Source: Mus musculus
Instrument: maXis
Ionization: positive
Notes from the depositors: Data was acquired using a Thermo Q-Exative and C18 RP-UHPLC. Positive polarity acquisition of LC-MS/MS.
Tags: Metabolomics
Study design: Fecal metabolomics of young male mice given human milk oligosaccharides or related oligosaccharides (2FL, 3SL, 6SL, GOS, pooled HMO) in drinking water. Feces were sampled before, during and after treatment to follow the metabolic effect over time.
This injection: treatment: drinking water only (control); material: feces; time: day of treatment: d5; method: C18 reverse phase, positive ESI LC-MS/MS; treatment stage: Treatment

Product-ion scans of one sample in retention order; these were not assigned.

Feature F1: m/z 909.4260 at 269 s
mass_to_charge = np.array([909.4249,643.2578,607.2778,644.2658,551.2535,213.1228,563.2467,565.2631,263.1359,417.1600,207.0641,550.2487,533.3375,327.1232])
intensity = np.array([999,63,44,39,35,33,33,31,30,30,30,29,25,25])

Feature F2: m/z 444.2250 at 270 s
mass_to_charge = np.array([137.0593,351.0856,250.1460,267.1708,323.0899,176.0461,251.1470,138.0636,319.0594,287.0339,138.0902,179.0671,159.1202,352.0881])
intensity = np.array([999,334,220,201,167,151,124,124,109,107,87,87,81,80])

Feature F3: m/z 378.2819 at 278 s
mass_to_charge = np.array([342.2419,359.2658,215.1061,163.0734,187.1130,147.0799,173.0969,161.0926,175.0757,243.1733,169.1023,159.0806,215.1422,203.1062])
intensity = np.array([999,999,858,819,819,735,698,674,661,654,615,593,571,569])

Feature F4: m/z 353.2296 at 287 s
mass_to_charge = np.array([159.1180,353.2274,133.1017,147.1159,161.1313,187.1466,121.1002,105.0709,145.1056,171.1172,177.1254,187.1073,147.0850,107.0835])
intensity = np.array([999,890,597,577,529,523,486,480,443,300,300,277,275,273])

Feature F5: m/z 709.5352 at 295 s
mass_to_charge = np.array([379.2952,361.2842,362.2877,380.2982,344.2590,290.2115,245.1897,273.1839,345.2617,381.2238,353.2280,227.1785,363.2915,379.2444])
intensity = np.array([999,940,240,237,159,61,51,50,49,27,26,25,23,23])

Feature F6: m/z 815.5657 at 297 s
mass_to_charge = np.array([355.2627,353.2464,373.2732,371.2570,335.2353,271.1692,354.2496,389.2665,356.2647,374.2747,337.2489,372.2625,245.1533,277.2152])
intensity = np.array([999,852,698,442,328,265,264,249,243,181,129,118,116,110])

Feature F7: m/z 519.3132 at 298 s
mass_to_charge = np.array([519.3134,447.2927,448.2953,215.1178,328.2005,197.1072,227.1523,197.1286,200.1423,449.2976,171.0906,279.1685,199.0863,310.1826])
intensity = np.array([999,774,185,79,73,63,54,51,49,45,26,26,25,22])

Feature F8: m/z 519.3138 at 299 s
mass_to_charge = np.array([519.3135,447.2926,448.2955,215.1183,197.1287,449.2983,197.1070,328.2022,227.1549,171.0934,200.1447])
intensity = np.array([999,744,192,47,37,36,34,30,26,21,18])

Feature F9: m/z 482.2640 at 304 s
mass_to_charge = np.array([335.1876,353.1972,176.1067,317.1775,289.1917,336.1921,188.1428,158.0976,160.0752,318.1827,132.0814,337.2509,245.1653,86.0968])
intensity = np.array([999,881,672,614,370,286,260,235,175,166,150,148,147,145])

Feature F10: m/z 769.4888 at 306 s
mass_to_charge = np.array([279.2311,355.2628,280.2337,373.2725,195.1375,209.1550,95.0845,389.2670,123.1152,407.2806,159.1157,137.1321,177.1277,374.2767])
intensity = np.array([999,343,195,176,153,106,96,91,85,79,78,67,67,67])

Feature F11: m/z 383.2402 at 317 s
mass_to_charge = np.array([383.2390,350.3032,346.2734,367.3321,151.0743,275.2002,363.2983,332.2975,247.2086,133.1016,292.2269,145.1001,163.0739,135.1129])
intensity = np.array([999,427,339,265,201,197,174,162,151,137,133,122,122,118])

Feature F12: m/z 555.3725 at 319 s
mass_to_charge = np.array([131.0698,455.3127,103.0742,117.0910,132.0745,175.1335,456.3141,553.3727,161.1319,277.0887,180.1065,211.1419,121.1027,553.3032])
intensity = np.array([999,358,320,185,146,111,104,100,89,84,79,73,71,69])
